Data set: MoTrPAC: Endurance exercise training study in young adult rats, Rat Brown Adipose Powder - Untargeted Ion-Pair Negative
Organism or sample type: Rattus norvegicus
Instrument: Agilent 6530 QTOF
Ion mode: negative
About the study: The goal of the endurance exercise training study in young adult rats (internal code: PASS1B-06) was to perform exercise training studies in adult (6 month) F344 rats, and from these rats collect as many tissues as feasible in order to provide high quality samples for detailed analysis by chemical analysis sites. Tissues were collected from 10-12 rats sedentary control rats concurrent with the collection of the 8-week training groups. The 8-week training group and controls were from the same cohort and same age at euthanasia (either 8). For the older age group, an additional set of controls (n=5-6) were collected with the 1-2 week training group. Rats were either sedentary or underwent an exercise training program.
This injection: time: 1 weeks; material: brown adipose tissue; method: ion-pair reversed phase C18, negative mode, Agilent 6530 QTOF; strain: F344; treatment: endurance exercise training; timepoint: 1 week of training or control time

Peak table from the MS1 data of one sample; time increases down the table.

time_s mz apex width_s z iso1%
506 417.068 3.1e3 4 1 25
507 211.002 6.9e3 11 - -
507 381.009 4.0e3 25 - -
507 273.998 3.6e3 5 - -
507 669.121 3.5e3 4 - -
507 222.952 2.9e3 25 - -
507 671.136 2.6e3 4 - -
508 321.049 3.8e3 5 - -
509 680.112 1.1e4 4 1 26
509 1027.175 9.6e3 5 1 41
509 532.044 3.4e3 14 - -
509 360.073 2.8e3 10 - -
510 1029.189 6.2e3 4 - -
510 450.042 5.9e3 12 - -
510 668.112 4.4e3 5 - -
510 801.081 4.3e3 13 - -
510 464.974 3.2e3 11 - -
511 504.045 8.4e3 11 1 22
511 361.075 8.4e3 7 - -
511 791.088 7.3e3 10 1 33
511 461.997 5.8e3 11 - -
511 707.136 5.7e3 6 - -
511 507.020 5.4e3 11 1 21
511 737.083 4.7e3 11 - -
511 888.632 4.5e3 8 2 66
511 1081.138 3.8e3 8 2 83
511 89.837 2.2e3 4 - -
512 587.148 1.2e4 5 1 33
512 1055.200 1.2e4 6 1 39
512 1062.666 9.8e3 7 1 19
512 59.960 9.0e3 5 - -
512 1059.157 5.6e3 7 2 77
512 1073.157 5.3e3 9 2 75
512 885.624 4.9e3 7 - -
512 59.881 4.6e3 5 - -
512 1096.103 4.5e3 8 1 48
512 60.010 4.5e3 4 - -
512 60.117 4.0e3 5 - -
512 63.455 4.0e3 7 - -
512 61.697 3.9e3 5 - -
512 60.038 3.8e3 5 - -
512 61.063 3.6e3 5 - -
512 61.115 3.6e3 6 - -
512 124.245 3.6e3 4 - -
512 59.802 3.5e3 5 - -
512 61.168 3.5e3 5 - -
512 899.624 3.3e3 8 2 65
512 61.618 3.3e3 5 - -
512 80.566 3.1e3 5 - -
512 61.010 2.9e3 4 - -
512 61.856 2.8e3 5 - -
512 79.268 2.8e3 5 - -
512 61.221 2.7e3 4 - -
512 463.994 2.6e3 12 - -
512 79.329 2.6e3 4 - -
512 89.744 2.6e3 5 - -
512 61.777 2.5e3 6 - -
512 62.282 2.5e3 4 - -
512 100.677 2.5e3 4 - -
512 886.125 2.4e3 8 - -
512 91.699 2.4e3 5 - -
512 62.227 2.3e3 5 - -
512 89.651 2.3e3 5 - -
512 61.538 2.3e3 5 - -
512 1054.199 2.2e3 6 - -
513 318.029 1.1e4 6 - -
513 78.960 9.5e3 8 - -
513 794.059 8.8e3 11 1 35
513 793.045 8.5e3 8 - -
513 368.038 7.7e3 10 1 20
513 437.214 7.0e3 5 1 28
513 443.986 5.1e3 9 - -
513 1070.148 4.5e3 8 2 86
513 709.123 4.3e3 10 1 36
513 1140.107 3.6e3 8 1 59
513 1160.139 3.4e3 8 1 44
513 896.617 3.2e3 8 2 87
513 62.334 3.0e3 5 - -
513 80.624 2.6e3 5 - -
513 63.293 2.4e3 7 - -
513 91.888 2.3e3 5 - -
513 343.874 2.3e3 7 - -
513 102.173 2.2e3 5 - -
514 510.062 7.7e3 12 - -
514 303.081 7.0e3 8 - -
514 509.994 4.7e3 15 - -
514 96.970 4.7e3 11 - -
514 300.107 4.3e3 8 - -
515 513.036 5.9e3 13 1 25
515 813.074 4.7e3 12 - -
515 526.027 4.5e3 11 - -
515 722.194 4.0e3 6 1 54
515 325.108 3.9e3 6 - -
515 1100.116 3.8e3 11 1 52
515 529.003 3.4e3 15 - -
515 1162.092 2.5e3 8 - -
515 499.989 2.5e3 8 - -
515 530.959 2.4e3 14 - -
515 535.019 2.3e3 18 - -
516 438.127 7.0e3 6 - -
